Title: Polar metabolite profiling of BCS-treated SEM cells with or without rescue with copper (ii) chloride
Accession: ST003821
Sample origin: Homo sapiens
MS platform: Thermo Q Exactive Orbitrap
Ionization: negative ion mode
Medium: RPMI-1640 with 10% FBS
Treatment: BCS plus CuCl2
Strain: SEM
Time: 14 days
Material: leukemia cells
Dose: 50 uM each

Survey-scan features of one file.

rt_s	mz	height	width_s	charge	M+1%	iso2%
608	441.049	4.4e5	15	1	18	-
608	602.135	1.6e5	11	1	45	-
608	402.061	1.6e6	17	-	-	-
608	245.030	8.3e5	14	1	12	-
608	294.994	4.1e5	25	1	5	-
608	382.068	2.0e5	28	-	-	-
608	124.023	1.4e5	37	-	-	-
608	139.023	1.3e5	12	-	-	-
608	93.001	1.0e5	16	-	-	-
610	135.030	1.7e6	13	-	-	-
610	424.042	2.3e5	19	-	-	-
610	343.030	2.3e5	17	-	-	-
610	122.025	1.5e5	84	-	-	-
610	313.044	1.5e5	10	-	-	-
610	213.002	1.3e5	22	-	-	-
610	585.129	1.2e5	12	-	-	-
610	100.012	1.1e5	18	-	-	-
610	103.040	1.1e5	10	-	-	-
610	122.033	9.6e4	12	-	-	-
611	281.028	1.7e5	16	-	-	-
611	323.028	1.5e5	9	-	-	-
611	347.043	1.2e6	9	1	15	-
611	364.057	4.6e5	12	-	-	-
611	346.047	3.0e5	9	-	-	-
611	396.047	2.3e5	10	-	-	-
611	461.024	2.2e5	17	1	24	-
611	323.062	2.1e5	50	1	22	-
611	395.028	2.1e5	18	-	-	-
611	78.959	2.0e5	4	-	-	-
611	173.026	1.8e5	15	-	-	-
611	362.021	1.8e5	9	-	-	-
611	258.038	1.7e5	8	-	-	-
611	147.077	1.7e5	15	-	-	-
611	417.050	1.6e5	17	-	-	-
611	191.091	1.6e5	9	-	-	-
611	303.053	1.5e5	6	-	-	-
611	216.020	1.3e5	18	-	-	-
611	177.004	1.2e5	6	-	-	-
611	251.017	1.2e5	12	-	-	-
611	244.986	1.1e5	9	-	-	-
611	494.969	9.8e4	4	-	-	-
612	397.043	8.8e5	12	1	14	12
612	425.038	6.4e5	23	-	-	-
612	505.030	1.7e5	13	-	-	-
612	377.017	1.3e5	15	-	-	-
612	428.028	9.9e4	21	-	-	-
613	379.031	9.6e5	10	1	15	-
613	71.014	5.3e5	10	-	-	-
613	385.022	2.4e5	10	1	18	-
613	435.058	1.9e5	12	-	-	-
613	239.020	1.8e5	4	-	-	-
613	406.032	1.7e5	25	-	-	-
613	378.036	1.5e5	12	-	-	-
613	197.009	1.3e5	27	-	-	-
613	346.056	1.2e5	12	-	-	-
613	258.985	1.1e5	12	-	-	-
613	382.051	1.1e5	4	-	-	-
613	330.980	1.0e5	35	-	-	-
613	466.002	1.0e5	14	-	-	-
614	380.053	1.3e5	16	-	-	-
614	302.534	1.8e6	10	2	19	-
614	168.991	6.5e5	10	-	-	-
614	820.088	3.1e5	12	-	-	-
614	179.020	2.5e5	12	-	-	-
614	139.004	1.6e5	13	-	-	-
614	136.033	1.0e5	10	-	-	-
615	361.018	1.6e6	9	-	-	-
616	217.035	1.6e6	22	1	9	-
616	113.024	5.9e5	15	-	-	-
616	403.033	3.6e5	9	-	-	-
616	628.059	3.2e5	12	-	-	-
616	195.030	2.5e5	15	-	-	-
616	389.057	1.7e5	20	-	-	-
616	169.087	1.4e5	496	-	-	-
616	173.046	1.4e5	29	-	-	-
616	789.145	1.2e5	10	-	-	-
616	362.042	1.2e5	16	-	-	-
616	402.037	1.1e5	9	-	-	-
616	138.986	1.1e5	23	-	-	-
616	139.023	1.0e5	29	-	-	-
617	613.143	5.9e5	9	1	24	7
617	253.050	1.7e5	10	-	-	-
617	241.145	1.1e5	9	-	-	-
617	202.072	1.0e5	10	-	-	-
617	468.959	9.7e4	18	-	-	-
619	157.014	4.5e5	12	-	-	-
619	185.082	1.5e5	490	-	-	-
619	201.113	1.0e5	26	-	-	-
620	456.009	1.7e5	10	-	-	-
620	437.998	1.5e5	8	-	-	-
620	481.541	1.1e5	11	2	55	-
620	175.025	3.4e5	12	-	-	-
620	313.004	1.9e5	36	-	-	-
620	454.572	1.5e5	9	2	43	-
620	189.041	1.3e5	18	-	-	-
620	185.009	1.2e5	21	-	-	-
622	372.971	2.0e5	26	1	10	-
622	381.543	1.8e5	8	1	16	-
622	295.046	1.3e5	9	-	-	-
622	207.051	1.2e5	15	-	-	-
